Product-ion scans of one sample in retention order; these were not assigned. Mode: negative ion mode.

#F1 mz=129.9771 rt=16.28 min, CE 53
picco 88.0411 int. 146
picco 61.9883 int. 999
picco 59.6313 int. 62
picco 56.4404 int. 74
picco 55.3262 int. 71

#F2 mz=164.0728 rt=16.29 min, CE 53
picco 132.1966 int. 923
picco 116.9739 int. 796
picco 108.2476 int. 999
picco 79.6504 int. 693
picco 78.5530 int. 756
picco 78.5015 int. 820
picco 74.6324 int. 741
picco 74.5314 int. 935
picco 72.7619 int. 699
picco 62.8421 int. 722
picco 57.8681 int. 665
picco 55.7054 int. 654
picco 52.5193 int. 682
picco 50.5939 int. 698

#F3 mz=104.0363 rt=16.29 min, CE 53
picco 104.0364 int. 770
picco 98.0765 int. 603
picco 74.0248 int. 910
picco 72.0094 int. 999
picco 55.0455 int. 609

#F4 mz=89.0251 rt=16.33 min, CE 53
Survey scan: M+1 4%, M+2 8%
picco 89.0252 int. 999
picco 71.3279 int. 18
picco 71.0141 int. 46
picco 67.6950 int. 16
picco 66.7741 int. 17

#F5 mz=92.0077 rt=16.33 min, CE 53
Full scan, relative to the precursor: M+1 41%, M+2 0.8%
picco 80.8569 int. 999
picco 63.2662 int. 848
picco 62.6238 int. 744
picco 55.9476 int. 779
picco 51.5402 int. 734
picco 51.5006 int. 642

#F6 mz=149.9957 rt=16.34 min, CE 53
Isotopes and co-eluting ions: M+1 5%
picco 132.8741 int. 377
picco 122.9295 int. 324
picco 91.9921 int. 999
picco 81.0835 int. 330
picco 72.0240 int. 317

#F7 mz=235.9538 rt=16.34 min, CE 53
picco 190.7272 int. 50
picco 134.4258 int. 48
picco 77.9334 int. 46
picco 71.4958 int. 62
picco 65.4692 int. 45
picco 61.9883 int. 999
picco 55.1811 int. 47

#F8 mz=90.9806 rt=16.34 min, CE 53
picco 88.9679 int. 878
picco 88.2444 int. 999
picco 64.4596 int. 769
picco 54.0355 int. 853

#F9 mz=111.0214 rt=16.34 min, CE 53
picco 111.0216 int. 999
picco 104.0434 int. 978
picco 102.4366 int. 789
picco 86.0645 int. 760
picco 83.4218 int. 879
picco 82.4981 int. 879
picco 58.8835 int. 722
picco 51.3805 int. 685

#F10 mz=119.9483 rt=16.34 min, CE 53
picco 115.7356 int. 144
picco 78.2712 int. 139
picco 73.3288 int. 131
picco 66.0949 int. 125
picco 62.8468 int. 123
picco 61.9885 int. 999

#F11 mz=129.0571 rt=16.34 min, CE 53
picco 87.0549 int. 249
picco 84.9437 int. 999
picco 84.6757 int. 208
picco 82.7576 int. 243
picco 74.6691 int. 206
picco 64.9597 int. 182
picco 58.3591 int. 217
picco 57.6207 int. 213
picco 52.1729 int. 185
picco 51.8192 int. 254

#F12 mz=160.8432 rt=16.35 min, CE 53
picco 160.8432 int. 951
picco 91.9895 int. 787
picco 74.0776 int. 502
picco 73.0299 int. 999
picco 66.0776 int. 426
picco 53.0203 int. 432
picco 51.9416 int. 458

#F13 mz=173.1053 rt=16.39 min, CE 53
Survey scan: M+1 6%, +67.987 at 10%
picco 173.1060 int. 104
picco 156.0794 int. 38
picco 154.9495 int. 104
picco 131.0841 int. 999
picco 114.0251 int. 30

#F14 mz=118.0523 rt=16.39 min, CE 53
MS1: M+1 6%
picco 110.4943 int. 189
picco 105.1722 int. 199
picco 83.5971 int. 189
picco 74.0250 int. 999
picco 72.0094 int. 450
picco 66.6562 int. 169
picco 54.2519 int. 162
picco 52.4637 int. 152
picco 51.0973 int. 157

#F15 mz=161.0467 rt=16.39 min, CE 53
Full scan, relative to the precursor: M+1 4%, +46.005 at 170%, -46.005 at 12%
picco 129.1540 int. 677
picco 82.7563 int. 661
picco 73.2176 int. 591
picco 73.0297 int. 999
picco 60.7346 int. 534

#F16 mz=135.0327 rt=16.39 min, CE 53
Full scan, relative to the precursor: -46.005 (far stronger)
picco 135.0328 int. 517
picco 125.1046 int. 89
picco 92.0261 int. 999
picco 89.0253 int. 296
picco 88.9669 int. 74
picco 66.0098 int. 101
picco 65.0146 int. 402

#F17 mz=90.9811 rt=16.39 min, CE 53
picco 83.9786 int. 999
picco 74.3984 int. 965
picco 71.2932 int. 770
picco 68.1475 int. 834
picco 64.9008 int. 829

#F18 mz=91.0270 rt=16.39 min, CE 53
picco 83.8769 int. 999
picco 81.8052 int. 847
picco 80.2027 int. 811
picco 79.5534 int. 854
picco 75.0484 int. 796

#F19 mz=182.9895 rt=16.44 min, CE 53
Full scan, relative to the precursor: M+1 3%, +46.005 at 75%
picco 112.9871 int. 240
picco 68.9959 int. 999

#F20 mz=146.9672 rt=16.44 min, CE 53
picco 61.9883 int. 999

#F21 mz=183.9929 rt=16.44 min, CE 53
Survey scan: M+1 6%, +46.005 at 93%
picco 179.9918 int. 102
picco 113.9904 int. 190
picco 91.9924 int. 158
picco 82.8902 int. 103
picco 69.9994 int. 617
picco 68.9959 int. 999
picco 63.0692 int. 92

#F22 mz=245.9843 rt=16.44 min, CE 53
picco 109.1786 int. 45
picco 94.2182 int. 43
picco 91.9925 int. 115
picco 91.7569 int. 46
picco 91.3091 int. 43
picco 67.7866 int. 47
picco 61.9884 int. 999
picco 54.7773 int. 42

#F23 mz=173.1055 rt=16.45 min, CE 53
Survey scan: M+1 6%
picco 164.9077 int. 166
picco 132.0875 int. 999
picco 131.0839 int. 280
picco 113.1543 int. 185
picco 96.9658 int. 225
picco 91.9939 int. 147
picco 66.9143 int. 182
picco 66.0966 int. 147
picco 61.9884 int. 791

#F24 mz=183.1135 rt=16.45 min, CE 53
picco 112.9871 int. 260
picco 68.9958 int. 999

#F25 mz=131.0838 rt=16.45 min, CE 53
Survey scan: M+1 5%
picco 91.9917 int. 999
picco 85.4451 int. 995
picco 50.0395 int. 772

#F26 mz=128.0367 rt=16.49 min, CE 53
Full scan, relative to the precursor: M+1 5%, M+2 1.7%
picco 128.0368 int. 999
picco 122.3522 int. 79
picco 91.9897 int. 87
picco 81.2458 int. 71
picco 71.9400 int. 74
picco 67.3520 int. 76
picco 65.8504 int. 82
picco 60.8009 int. 68
picco 56.2596 int. 77
picco 53.4111 int. 70

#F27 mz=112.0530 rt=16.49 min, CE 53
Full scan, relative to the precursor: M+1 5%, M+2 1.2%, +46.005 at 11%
picco 112.0532 int. 999
picco 91.9958 int. 28
picco 91.9904 int. 94
picco 87.9131 int. 23

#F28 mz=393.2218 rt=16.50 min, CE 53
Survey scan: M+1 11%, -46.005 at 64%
picco 201.9639 int. 114
picco 193.0376 int. 131
picco 173.1051 int. 349
picco 131.0840 int. 999
picco 100.0193 int. 131
picco 91.9917 int. 673
picco 86.9790 int. 134

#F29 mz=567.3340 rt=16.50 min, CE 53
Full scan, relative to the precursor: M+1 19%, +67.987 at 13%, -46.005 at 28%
picco 488.4031 int. 102
picco 381.7478 int. 92
picco 364.0491 int. 99
picco 334.9594 int. 93
picco 253.0858 int. 98
picco 248.2380 int. 99
picco 173.1055 int. 337
picco 156.8757 int. 99
picco 135.1579 int. 100
picco 131.0842 int. 999
picco 104.1152 int. 88
picco 91.9916 int. 284
picco 53.9040 int. 74

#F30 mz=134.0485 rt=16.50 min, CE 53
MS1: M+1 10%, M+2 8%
picco 134.0490 int. 999
picco 111.0505 int. 162
picco 107.0374 int. 208
picco 91.9909 int. 229
picco 88.8962 int. 156

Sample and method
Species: Mus musculus
Acquired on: Thermo Q Exactive Orbitrap
Treatment: vehicle (saline)
Time: 4 h after injection
Material: duodenum intestinal content
Sample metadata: sample source: Intestinal content; chromatography: HILIC; Merck SeQuant ZIC-HILIC (150 x 2.1 mm, 5 µm); treatment group: Vehicle
Project: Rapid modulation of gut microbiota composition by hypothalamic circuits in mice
